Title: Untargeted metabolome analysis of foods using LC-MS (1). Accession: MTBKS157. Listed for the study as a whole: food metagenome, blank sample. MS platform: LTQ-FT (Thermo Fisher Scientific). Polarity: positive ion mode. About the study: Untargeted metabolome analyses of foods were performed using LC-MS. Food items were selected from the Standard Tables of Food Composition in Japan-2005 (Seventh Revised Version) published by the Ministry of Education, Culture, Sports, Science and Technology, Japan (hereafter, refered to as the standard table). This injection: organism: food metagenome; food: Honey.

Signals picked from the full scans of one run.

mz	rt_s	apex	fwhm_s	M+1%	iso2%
789.181	832	1.3e5	6	-	-
685.239	833	1.1e5	46	22	-
552.455	834	1.0e5	12	-	-
325.101	834	8.4e4	6	-	-
295.102	836	1.7e5	16	-	-
308.105	836	8.2e4	9	-	-
613.825	837	2.0e5	22	-	-
339.128	837	9.3e4	27	-	-
1104.862	837	8.2e4	12	-	-
518.835	837	8.0e4	116	-	-
667.228	839	2.4e5	85	-	-
613.837	839	1.4e5	12	-	-
360.150	839	1.2e5	19	-	-
271.081	839	1.0e5	25	-	-
789.216	839	9.7e4	11	-	-
294.154	842	9.1e4	11	-	-
789.198	845	1.7e5	11	-	-
920.723	845	8.4e4	35	-	-
690.537	847	2.0e5	16	-	-
327.117	847	1.9e5	7	-	-
552.430	847	1.3e5	8	-	-
394.597	847	1.2e5	7	-	-
424.949	847	1.2e5	10	-	-
613.811	849	2.0e5	10	-	-
789.180	849	1.4e5	13	-	-
920.701	849	8.2e4	13	-	-
289.091	850	3.9e5	33	-	-
394.603	850	1.2e5	13	-	-
460.372	850	9.5e4	22	-	-
552.434	852	9.8e4	4	-	-
424.954	852	8.6e4	14	-	-
312.165	853	1.1e5	14	-	-
327.117	855	1.9e5	14	-	-
690.571	855	1.5e5	11	-	-
613.843	855	1.5e5	15	-	-
789.221	855	1.2e5	14	-	-
613.831	856	1.7e5	8	-	-
552.451	856	1.1e5	17	-	-
1381.074	856	8.1e4	14	-	-
295.102	858	1.4e5	9	-	-
424.964	858	9.6e4	8	-	-
343.123	860	3.2e5	47	-	-
204.086	860	2.2e5	59	-	-
552.463	860	8.2e4	14	-	-
427.144	861	3.2e5	77	-	-
325.117	861	1.8e5	114	-	-
325.101	861	9.1e4	9	-	-
265.092	862	1.8e5	26	-	-
522.202	862	1.1e5	90	-	-
271.081	862	1.0e5	67	-	-
690.523	864	9.0e4	8	-	-
327.117	866	1.8e5	20	-	-
613.832	866	1.7e5	9	-	-
789.192	869	1.1e5	13	-	-
613.823	870	1.5e5	14	-	-
613.815	872	1.5e5	22	-	-
789.180	872	1.2e5	31	-	-
457.155	873	9.4e4	25	-	-
325.101	873	8.4e4	13	-	-
289.091	875	3.9e5	11	-	-
690.511	877	8.2e4	8	-	-
613.790	877	8.1e4	8	-	-
204.086	878	2.6e5	40	10	-
343.123	880	2.7e5	57	14	-
685.239	880	9.8e4	39	-	-
690.539	881	1.5e5	28	-	-
552.434	881	9.7e4	36	-	-
613.805	883	1.5e5	15	-	-
789.205	886	1.1e5	12	-	-
552.449	886	9.9e4	12	-	-
394.609	886	9.6e4	17	-	-
424.966	886	8.6e4	12	-	-
690.527	887	1.7e5	17	-	-
394.592	887	8.3e4	17	-	-
424.945	887	8.3e4	9	-	-
552.426	889	1.0e5	26	-	-
690.544	890	1.6e5	11	-	-
613.820	890	1.4e5	9	-	-
789.189	890	1.2e5	6	-	-
265.091	892	1.9e5	12	13	-
552.440	892	9.0e4	12	-	-
360.150	894	1.7e5	102	-	-
289.091	895	3.7e5	95	-	-
327.117	895	1.8e5	16	-	-
690.522	898	1.8e5	11	-	-
789.163	898	1.4e5	11	-	-
552.427	898	9.4e4	16	-	-
204.086	900	2.4e5	45	-	-
690.505	900	1.5e5	8	-	-
613.798	901	1.8e5	14	-	-
265.091	901	1.7e5	13	19	-
552.419	901	1.1e5	13	-	-
613.784	903	1.4e5	6	-	-
552.409	903	9.4e4	11	-	-
424.949	905	9.2e4	36	-	-
613.809	906	1.4e5	11	-	-
295.102	906	1.0e5	11	-	-
265.091	908	1.9e5	21	-	-
613.819	911	1.5e5	24	-	-
424.958	911	8.3e4	18	-	-
394.603	911	8.2e4	16	-	-
690.513	913	1.2e5	11	-	-
613.793	913	1.0e5	26	-	-
613.827	914	1.3e5	21	-	-
552.448	914	8.2e4	9	-	-
613.845	916	1.2e5	11	-	-
327.117	917	1.3e5	19	-	-
690.543	919	1.4e5	16	-	-
594.108	921	8.8e4	5	-	-
414.045	922	2.3e5	5	-	-
576.098	922	1.7e5	5	-	-
738.150	922	9.2e4	7	-	-
327.117	924	1.4e5	11	20	-
690.520	924	1.4e5	18	-	-
552.419	924	9.1e4	18	-	-
265.092	927	1.7e5	22	13	-
414.045	929	2.2e5	6	-	-
576.097	929	1.7e5	6	-	-
738.149	929	1.5e5	8	-	-
613.800	929	1.3e5	16	-	-
594.108	929	8.4e4	6	-	-
789.173	932	8.7e4	16	-	-
789.162	933	9.8e4	19	-	-
414.045	936	3.2e5	5	-	-
576.098	936	2.4e5	6	-	-
738.150	936	1.9e5	8	-	-
594.108	936	1.3e5	6	-	-
613.808	936	1.3e5	24	-	-
204.086	940	2.2e5	20	-	-
613.784	940	9.1e4	20	-	-
343.123	941	1.6e5	42	15	-
327.117	944	1.1e5	23	-	-
690.547	947	8.6e4	17	-	-
414.045	949	1.3e5	8	-	-
738.149	949	8.5e4	6	-	-
576.097	949	8.4e4	8	-	-
204.086	951	2.1e5	46	-	-
690.553	953	9.2e4	10	-	-
265.091	957	1.3e5	19	-	-
327.117	958	1.0e5	26	-	-
204.086	963	2.1e5	53	-	-
690.524	963	1.0e5	23	-	-
613.802	963	1.0e5	26	-	-
690.509	967	8.8e4	5	-	-
265.091	968	1.2e5	8	-	-
265.091	975	1.0e5	6	-	-
613.823	980	9.8e4	11	-	-
690.548	980	9.7e4	25	-	-
343.123	981	1.2e5	27	15	-
613.834	988	8.1e4	11	-	-
265.091	992	8.4e4	16	13	-
343.123	1020	9.3e4	27	-	-
414.045	1028	2.1e5	6	-	-
414.045	1035	3.0e5	7	11	-
576.097	1035	1.8e5	7	-	-
204.086	1041	1.5e5	31	-	-
204.086	1046	1.4e5	23	-	-
414.045	1070	9.9e4	11	11	-
204.086	1073	1.4e5	13	-	-
289.091	1092	1.2e5	17	-	-
204.086	1108	1.1e5	33	-	-
289.091	1110	1.2e5	22	13	-
204.086	1114	1.2e5	30	-	-
289.091	1120	1.1e5	6	-	-
245.077	1123	9.9e4	6	-	-
344.133	1125	2.3e6	8	13	1
506.186	1125	5.4e5	8	24	3
294.154	1126	1.5e5	19	19	-
566.207	1126	1.3e5	8	26	-
462.160	1126	1.2e5	8	-	-
268.103	1127	1.7e5	5	19	-
434.201	1127	1.3e5	8	20	-
182.081	1129	2.4e5	7	11	-
182.080	1129	1.8e5	5	14	-
362.144	1131	4.9e5	12	15	-
268.104	1131	2.7e5	9	12	-
182.080	1131	2.4e5	9	10	-
686.249	1133	2.6e5	17	32	6
524.196	1135	6.4e5	17	25	3
204.087	1144	8.1e4	11	-	-
204.086	1147	8.9e4	37	-	-
204.086	1163	9.0e4	19	-	-
414.045	1165	2.5e5	10	15	-
576.097	1165	9.5e4	8	15	-
527.186	1166	1.6e5	13	26	-
294.154	1170	1.6e5	29	12	-
284.099	1178	1.5e5	15	10	-
430.156	1197	2.2e5	16	18	-
383.144	1215	1.5e5	16	18	-
414.045	1231	1.9e5	6	12	-
414.045	1245	1.3e5	8	13	-
414.045	1289	1.8e5	8	11	-
511.191	1404	2.0e5	18	24	3
458.308	1407	8.1e4	18	21	-
490.191	1428	3.3e5	49	21	2
414.045	1481	1.4e5	10	10	-
490.191	1497	7.0e5	36	22	3
508.202	1523	8.2e4	31	22	-
367.149	1538	3.5e5	18	18	2
547.212	1538	1.1e5	16	23	-
